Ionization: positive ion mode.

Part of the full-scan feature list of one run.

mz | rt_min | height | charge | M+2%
182.962 | 13.77 | 3.7e1 | - | -
336.326 | 13.77 | 3.4e1 | - | -
142.989 | 13.77 | 2.2e1 | - | -
165.993 | 13.77 | 1.9e1 | - | -
144.978 | 13.77 | 1.1e1 | - | -
286.909 | 13.77 | 9.1e0 | - | -
114.015 | 13.78 | 1.3e1 | - | -
140.996 | 13.83 | 4.4e1 | - | -
101.007 | 13.83 | 1.4e1 | - | -
154.971 | 13.83 | 1.6e1 | - | -
137.963 | 13.83 | 1.0e1 | - | -
140.958 | 13.85 | 9.1e0 | - | -
165.987 | 13.86 | 2.1e1 | - | -
142.994 | 13.86 | 1.6e1 | - | -
113.969 | 13.86 | 1.5e1 | - | -
284.905 | 13.88 | 2.0e1 | - | -
245.880 | 13.88 | 2.0e1 | - | -
715.210 | 13.88 | 1.0e1 | - | -
141.983 | 13.89 | 4.8e1 | - | -
223.992 | 13.89 | 2.0e1 | - | -
241.882 | 13.90 | 1.9e1 | - | -
144.990 | 13.93 | 1.1e1 | - | -
452.414 | 13.94 | 1.2e1 | - | -
100.956 | 13.94 | 1.2e1 | - | -
128.949 | 13.95 | 1.0e1 | - | -
291.890 | 13.96 | 1.0e1 | - | -
140.994 | 13.97 | 3.7e1 | - | -
113.963 | 13.97 | 1.7e1 | - | -
186.978 | 13.99 | 3.3e1 | - | -
241.886 | 13.99 | 2.2e1 | - | -
101.071 | 13.99 | 1.7e1 | - | -
138.979 | 13.99 | 1.3e1 | - | -
223.986 | 14.01 | 2.2e1 | 1 | -
313.907 | 14.01 | 1.6e1 | - | -
243.888 | 14.03 | 3.9e1 | - | -
117.961 | 14.05 | 1.6e1 | - | -
144.984 | 14.05 | 1.2e1 | - | -
101.509 | 14.05 | 1.3e1 | - | -
138.979 | 14.06 | 1.1e1 | - | -
186.982 | 14.08 | 3.7e1 | - | -
142.988 | 14.08 | 2.0e1 | - | -
114.013 | 14.08 | 1.0e1 | - | -
352.320 | 14.09 | 2.3e1 | - | -
140.997 | 14.10 | 4.0e1 | - | -
142.991 | 14.10 | 2.2e1 | - | -
140.994 | 14.10 | 4.4e1 | - | -
101.068 | 14.10 | 1.8e1 | - | -
156.993 | 14.10 | 1.3e1 | - | -
594.591 | 14.10 | 9.1e0 | - | -
580.586 | 14.11 | 1.1e1 | - | -
137.963 | 14.11 | 1.1e1 | - | -
606.592 | 14.11 | 1.1e1 | - | -
335.150 | 14.14 | 3.3e1 | - | -
550.532 | 14.14 | 1.1e1 | - | -
125.972 | 14.14 | 1.1e1 | - | -
100.958 | 14.14 | 1.0e1 | - | -
452.399 | 14.15 | 9.1e0 | - | -
113.962 | 14.16 | 1.3e1 | - | -
399.303 | 14.16 | 1.3e1 | - | -
141.958 | 14.16 | 3.0e1 | - | -
337.154 | 14.16 | 1.4e1 | - | -
284.911 | 14.18 | 2.4e1 | - | -
117.961 | 14.18 | 1.1e1 | - | -
215.893 | 14.18 | 1.0e1 | - | -
115.964 | 14.20 | 2.7e1 | - | -
137.963 | 14.20 | 1.2e1 | - | -
113.015 | 14.21 | 3.5e1 | - | -
286.906 | 14.21 | 9.1e0 | - | -
144.978 | 14.21 | 2.1e1 | - | -
313.904 | 14.22 | 1.4e1 | - | -
182.963 | 14.23 | 3.4e1 | - | -
110.018 | 14.23 | 1.9e1 | - | -
141.983 | 14.24 | 4.7e1 | - | -
284.915 | 14.26 | 2.9e1 | - | -
223.989 | 14.26 | 2.3e1 | - | -
113.963 | 14.27 | 1.5e1 | - | -
531.379 | 14.27 | 1.4e1 | - | -
662.652 | 14.27 | 9.1e0 | - | -
140.996 | 14.28 | 4.7e1 | - | -
487.354 | 14.28 | 1.2e1 | - | -
165.988 | 14.29 | 1.9e1 | - | -
399.303 | 14.29 | 1.0e1 | - | -
554.560 | 14.30 | 1.1e1 | - | -
117.963 | 14.31 | 1.4e1 | - | -
182.966 | 14.32 | 3.3e1 | - | -
245.881 | 14.32 | 2.3e1 | - | -
660.641 | 14.32 | 1.0e1 | - | -
452.432 | 14.32 | 1.0e1 | - | -
594.592 | 14.32 | 9.1e0 | - | -
100.011 | 14.32 | 2.2e1 | - | -
632.618 | 14.32 | 1.5e1 | - | -
478.439 | 14.32 | 1.0e1 | - | -
399.313 | 14.33 | 1.4e1 | - | -
492.451 | 14.33 | 1.2e1 | - | -
186.983 | 14.34 | 3.2e1 | - | -
223.992 | 14.34 | 2.0e1 | - | -
144.990 | 14.35 | 1.4e1 | - | -
648.641 | 14.36 | 1.0e1 | - | -
566.556 | 14.37 | 1.5e1 | - | -
101.009 | 14.37 | 1.3e1 | - | -
113.518 | 14.37 | 1.0e1 | - | -
521.483 | 14.37 | 9.1e0 | - | -
291.890 | 14.38 | 1.4e1 | - | -
125.972 | 14.38 | 1.2e1 | - | -
448.243 | 14.38 | 1.1e1 | - | -
243.885 | 14.38 | 5.5e1 | - | -
604.582 | 14.38 | 1.1e1 | - | -
158.959 | 14.39 | 1.6e1 | - | -
117.961 | 14.39 | 1.4e1 | - | -
630.588 | 14.39 | 1.0e1 | - | -
634.628 | 14.40 | 1.5e1 | - | -
245.878 | 14.41 | 2.5e1 | - | -
596.600 | 14.41 | 1.1e1 | - | -
545.367 | 14.41 | 1.0e1 | - | -
137.966 | 14.41 | 9.1e0 | - | -
244.885 | 14.42 | 1.5e1 | - | -
622.620 | 14.43 | 1.4e1 | - | -
594.604 | 14.43 | 1.3e1 | - | -
620.610 | 14.43 | 2.1e1 | - | -
355.280 | 14.43 | 1.9e1 | - | -
534.493 | 14.43 | 1.0e1 | - | -
140.997 | 14.45 | 4.9e1 | - | -
632.609 | 14.45 | 1.4e1 | - | -
552.557 | 14.45 | 1.2e1 | - | -
538.542 | 14.45 | 1.1e1 | - | -
145.958 | 14.46 | 2.8e1 | - | -
927.248 | 14.46 | 1.5e1 | - | -
186.979 | 14.47 | 3.6e1 | - | -
367.189 | 14.47 | 2.0e1 | - | -
568.570 | 14.48 | 1.2e1 | - | -
112.515 | 14.49 | 3.6e1 | - | -
590.565 | 14.49 | 1.3e1 | - | -
452.419 | 14.49 | 1.3e1 | - | -
522.501 | 14.49 | 1.2e1 | - | -
145.954 | 14.49 | 2.2e1 | - | -
466.424 | 14.49 | 1.7e1 | - | -
158.962 | 14.49 | 1.4e1 | - | -
508.482 | 14.49 | 1.3e1 | - | -
113.965 | 14.50 | 1.0e1 | - | -
524.508 | 14.50 | 9.8e0 | - | -
243.885 | 14.51 | 5.5e1 | - | -
506.469 | 14.51 | 2.1e1 | - | -
167.985 | 14.51 | 1.1e1 | - | -
186.982 | 14.52 | 4.1e1 | - | -
526.531 | 14.52 | 1.1e1 | - | -
165.989 | 14.53 | 1.7e1 | - | -
606.599 | 14.53 | 1.5e1 | - | -
454.444 | 14.53 | 1.4e1 | - | -
648.635 | 14.53 | 1.4e1 | - | -
576.546 | 14.53 | 9.1e0 | - | -
113.015 | 14.54 | 3.7e1 | - | -
496.484 | 14.54 | 1.7e1 | - | -
101.009 | 14.54 | 1.4e1 | - | -
624.640 | 14.54 | 1.2e1 | - | -
142.987 | 14.55 | 2.1e1 | - | -
312.267 | 14.55 | 1.5e1 | - | -
662.655 | 14.55 | 1.0e1 | - | -
506.252 | 14.56 | 2.7e1 | - | -
510.513 | 14.56 | 1.7e1 | - | -
492.458 | 14.56 | 1.6e1 | - | -
578.567 | 14.56 | 1.5e1 | - | -
256.908 | 14.56 | 1.2e1 | - | -
182.962 | 14.57 | 3.2e1 | - | -
630.594 | 14.57 | 1.5e1 | - | -
518.467 | 14.57 | 1.2e1 | - | -
582.603 | 14.58 | 1.4e1 | - | -
101.506 | 14.58 | 1.3e1 | - | -
480.445 | 14.58 | 1.3e1 | - | -
223.987 | 14.59 | 2.5e1 | - | -
290.606 | 14.59 | 1.4e1 | - | -
579.568 | 14.59 | 1.2e1 | - | -
478.434 | 14.59 | 1.0e1 | - | -
457.317 | 14.60 | 2.1e1 | - | -
564.553 | 14.60 | 1.3e1 | - | -
672.632 | 14.60 | 1.2e1 | - | -
676.662 | 14.60 | 1.1e1 | - | -
154.971 | 14.60 | 1.1e1 | - | -
257.261 | 14.60 | 1.0e1 | - | -
271.094 | 14.60 | 2.8e1 | - | -
537.526 | 14.60 | 9.1e0 | - | -
538.529 | 14.61 | 1.8e1 | - | -
256.267 | 14.62 | 5.0e1 | - | -
142.991 | 14.62 | 2.3e1 | - | -
293.898 | 14.62 | 1.2e1 | - | -
574.536 | 14.62 | 1.1e1 | - | -
609.620 | 14.62 | 1.0e1 | - | -
572.500 | 14.62 | 9.9e0 | - | -
639.115 | 14.63 | 2.4e1 | - | -
607.174 | 14.63 | 1.4e1 | - | -
443.328 | 14.63 | 1.0e1 | - | -
664.656 | 14.63 | 9.1e0 | - | -
534.508 | 14.64 | 1.6e1 | - | -
578.193 | 14.64 | 1.2e1 | - | -
271.089 | 14.65 | 3.7e1 | - | -
592.579 | 14.65 | 2.0e1 | - | -
156.993 | 14.65 | 1.2e1 | - | -
660.623 | 14.65 | 1.2e1 | - | -
144.982 | 14.65 | 1.8e1 | - | -
433.233 | 14.65 | 1.7e1 | - | -
520.492 | 14.65 | 1.7e1 | - | -
138.977 | 14.65 | 1.3e1 | - | -
560.509 | 14.65 | 1.2e1 | - | -
117.961 | 14.65 | 1.1e1 | - | -
588.556 | 14.65 | 9.7e0 | - | -
592.592 | 14.66 | 2.0e1 | - | -
634.622 | 14.66 | 1.9e1 | - | -
568.582 | 14.66 | 1.5e1 | - | -
595.600 | 14.66 | 1.2e1 | - | -
436.355 | 14.67 | 1.0e1 | - | -
149.020 | 14.67 | 9.1e0 | - | -
539.529 | 14.67 | 9.1e0 | - | -
290.610 | 14.68 | 2.1e1 | 2 | -
524.513 | 14.68 | 1.6e1 | - | -
606.580 | 14.68 | 1.6e1 | - | -
536.525 | 14.68 | 1.3e1 | - | -
158.964 | 14.68 | 1.3e1 | - | -
1021.470 | 14.68 | 9.1e0 | - | -
498.511 | 14.69 | 1.4e1 | - | -
524.532 | 14.69 | 1.4e1 | - | -
605.594 | 14.69 | 1.2e1 | - | -
312.265 | 14.70 | 2.7e1 | - | -
522.494 | 14.70 | 1.8e1 | - | -
641.123 | 14.70 | 1.4e1 | - | -
650.650 | 14.70 | 1.3e1 | - | -
537.183 | 14.70 | 1.2e1 | - | -
291.606 | 14.70 | 1.0e1 | - | -
302.973 | 14.71 | 1.6e1 | - | -
540.190 | 14.71 | 3.4e1 | - | -
526.530 | 14.71 | 1.6e1 | - | -
182.963 | 14.72 | 3.0e1 | - | -
245.877 | 14.72 | 2.6e1 | - | -
449.260 | 14.72 | 2.2e1 | - | -
590.566 | 14.72 | 1.7e1 | - | -
530.472 | 14.72 | 1.0e1 | - | -
483.273 | 14.73 | 2.8e1 | - | -
494.468 | 14.73 | 2.0e1 | - | -
594.590 | 14.73 | 2.0e1 | - | -
632.613 | 14.73 | 1.9e1 | - | -
550.525 | 14.73 | 1.6e1 | - | -
628.580 | 14.73 | 1.0e1 | - | -
566.571 | 14.75 | 2.2e1 | - | -
467.272 | 14.75 | 1.9e1 | - | -
273.169 | 14.75 | 1.2e1 | - | -
454.436 | 14.75 | 9.1e0 | - | -
271.094 | 14.76 | 3.7e1 | - | -
522.508 | 14.76 | 2.4e1 | - | -
536.520 | 14.76 | 2.3e1 | - | -
578.194 | 14.76 | 2.1e1 | - | -
290.607 | 14.76 | 2.0e1 | - | -
482.464 | 14.76 | 1.9e1 | - | -
578.563 | 14.76 | 1.9e1 | - | -
644.616 | 14.76 | 1.7e1 | - | -
662.665 | 14.76 | 1.7e1 | - | -
527.239 | 14.76 | 1.6e1 | - | -
101.508 | 14.76 | 1.5e1 | - | -
182.190 | 14.76 | 1.0e1 | - | -
616.586 | 14.76 | 1.9e1 | - | -
636.636 | 14.76 | 1.7e1 | - | -
507.479 | 14.76 | 1.2e1 | - | -
524.517 | 14.77 | 2.0e1 | - | -
538.538 | 14.77 | 1.7e1 | - | -
577.532 | 14.77 | 9.1e0 | - | -
466.267 | 14.78 | 5.2e1 | - | -
102.126 | 14.78 | 1.1e1 | - | -
270.093 | 14.79 | 5.2e1 | - | -
634.628 | 14.79 | 2.1e1 | - | -
271.091 | 14.79 | 2.0e1 | - | -
453.779 | 14.79 | 1.8e1 | - | -
532.492 | 14.80 | 2.0e1 | - | -
506.468 | 14.80 | 1.8e1 | - | -
715.204 | 14.80 | 1.4e1 | - | -
182.967 | 14.81 | 4.0e1 | - | -
550.534 | 14.81 | 2.6e1 | - | -
608.610 | 14.81 | 2.6e1 | - | -
482.476 | 14.81 | 2.1e1 | - | -
480.455 | 14.81 | 1.9e1 | - | -
527.229 | 14.81 | 1.8e1 | - | -
523.494 | 14.81 | 1.2e1 | - | -
568.575 | 14.82 | 2.5e1 | - | -
606.589 | 14.82 | 2.2e1 | - | -
470.474 | 14.82 | 1.2e1 | - | -
584.611 | 14.82 | 9.1e0 | - | -
284.908 | 14.82 | 3.1e1 | - | -
639.138 | 14.82 | 2.8e1 | - | -
564.555 | 14.82 | 2.1e1 | - | -
534.505 | 14.82 | 2.1e1 | - | -
492.445 | 14.82 | 1.8e1 | - | -
630.591 | 14.82 | 1.3e1 | - | -
541.191 | 14.83 | 5.2e1 | - | -
494.476 | 14.83 | 2.2e1 | - | -
286.913 | 14.83 | 1.8e1 | - | -
497.494 | 14.83 | 1.3e1 | - | -
674.657 | 14.83 | 1.2e1 | - | -
291.610 | 14.83 | 1.1e1 | - | -
527.532 | 14.84 | 1.2e1 | - | -
652.676 | 14.84 | 1.1e1 | - | -
496.489 | 14.85 | 2.2e1 | - | -
498.499 | 14.85 | 1.7e1 | - | -
638.639 | 14.85 | 1.5e1 | - | -
508.275 | 14.85 | 1.4e1 | - | -
623.635 | 14.85 | 1.0e1 | - | -
686.677 | 14.85 | 1.0e1 | - | -
541.192 | 14.86 | 4.8e1 | - | -
302.979 | 14.86 | 2.0e1 | - | -
662.653 | 14.86 | 1.7e1 | - | -
558.499 | 14.86 | 1.4e1 | - | -
553.569 | 14.86 | 1.4e1 | - | -
454.442 | 14.86 | 1.2e1 | - | -
537.188 | 14.86 | 1.1e1 | - | -
562.546 | 14.87 | 2.3e1 | - | -
576.554 | 14.87 | 2.1e1 | - | -
526.526 | 14.87 | 1.6e1 | - | -
572.521 | 14.87 | 1.6e1 | - | -
509.485 | 14.87 | 1.2e1 | - | -
113.967 | 14.87 | 1.1e1 | - | -
510.499 | 14.87 | 2.8e1 | - | -
548.514 | 14.87 | 2.2e1 | - | -
647.442 | 14.87 | 2.0e1 | - | -
650.660 | 14.87 | 1.8e1 | - | -
555.578 | 14.87 | 1.2e1 | - | -
478.432 | 14.87 | 1.1e1 | - | -
688.664 | 14.87 | 1.0e1 | - | -
735.494 | 14.87 | 1.0e1 | - | -
512.517 | 14.88 | 2.0e1 | - | -
156.990 | 14.88 | 1.7e1 | - | -
603.559 | 14.88 | 1.2e1 | - | -
293.878 | 14.88 | 9.3e0 | - | -
449.259 | 14.89 | 1.8e1 | - | -
138.973 | 14.89 | 1.4e1 | - | -
521.475 | 14.89 | 1.2e1 | - | -
590.557 | 14.90 | 2.0e1 | - | -
624.643 | 14.90 | 2.0e1 | - | -
527.242 | 14.90 | 1.6e1 | - | -
607.601 | 14.90 | 1.2e1 | - | -
313.269 | 14.91 | 4.9e1 | - | -
536.509 | 14.91 | 2.2e1 | - | -
691.459 | 14.91 | 1.8e1 | - | -
539.537 | 14.91 | 1.7e1 | - | -
561.516 | 14.91 | 1.2e1 | - | -
678.685 | 14.91 | 1.0e1 | - | -
295.891 | 14.91 | 1.0e1 | - | -
604.578 | 14.92 | 2.5e1 | - | -
506.258 | 14.92 | 2.4e1 | - | -
581.571 | 14.92 | 1.2e1 | - | -
648.440 | 14.92 | 1.1e1 | - | -
513.516 | 14.92 | 1.1e1 | - | -
660.640 | 14.93 | 2.3e1 | - | -
526.538 | 14.93 | 1.7e1 | - | -
167.990 | 14.93 | 1.4e1 | - | -
478.442 | 14.93 | 1.4e1 | - | -
137.964 | 14.93 | 1.2e1 | - | -
525.523 | 14.93 | 1.1e1 | - | -
453.792 | 14.93 | 1.7e1 | - | -
537.519 | 14.93 | 1.5e1 | - | -
658.631 | 14.93 | 1.4e1 | - | -
514.521 | 14.93 | 1.1e1 | - | -
494.468 | 14.94 | 2.9e1 | - | -
596.614 | 14.94 | 2.3e1 | - | -
648.643 | 14.94 | 1.9e1 | - | -
586.527 | 14.94 | 1.6e1 | - | -
706.692 | 14.94 | 1.1e1 | - | -
612.634 | 14.94 | 1.0e1 | - | -
301.144 | 14.94 | 9.1e0 | - | -
223.991 | 14.95 | 3.5e1 | - | -
566.570 | 14.95 | 2.6e1 | - | -
524.518 | 14.95 | 2.6e1 | - | -
616.572 | 14.95 | 1.6e1 | - | -
504.449 | 14.95 | 1.3e1 | - | -
691.447 | 14.95 | 1.0e1 | - | -
185.987 | 14.95 | 1.0e1 | - | -
632.613 | 14.96 | 2.6e1 | - | -
646.619 | 14.96 | 2.4e1 | - | -
113.963 | 14.96 | 1.7e1 | - | -
468.454 | 14.96 | 1.6e1 | - | -
570.582 | 14.96 | 1.6e1 | - | -
530.479 | 14.96 | 1.3e1 | - | -
661.648 | 14.96 | 1.3e1 | - | -
682.637 | 14.96 | 1.1e1 | - | -
592.572 | 14.97 | 3.2e1 | - | -
578.568 | 14.97 | 3.2e1 | - | -
554.556 | 14.97 | 2.5e1 | - | -
156.991 | 14.97 | 1.8e1 | - | -
664.654 | 14.97 | 1.8e1 | - | -
178.989 | 14.97 | 9.8e0 | - | -
284.910 | 14.98 | 5.0e1 | - | -
576.553 | 14.98 | 2.4e1 | - | -
624.630 | 14.98 | 2.4e1 | - | -
468.447 | 14.98 | 1.8e1 | - | -
158.966 | 14.98 | 1.6e1 | - | -
641.129 | 14.98 | 1.1e1 | - | -
229.146 | 14.98 | 1.0e1 | - | -
715.179 | 14.98 | 9.1e0 | - | -
536.508 | 14.98 | 3.1e1 | - | -
548.513 | 14.98 | 2.7e1 | - | -
138.981 | 14.98 | 2.3e1 | - | -
574.539 | 14.98 | 2.2e1 | - | -
674.666 | 14.98 | 2.1e1 | - | -
581.584 | 14.98 | 1.9e1 | - | -
285.908 | 14.98 | 1.5e1 | - | -
565.553 | 14.98 | 1.4e1 | - | -
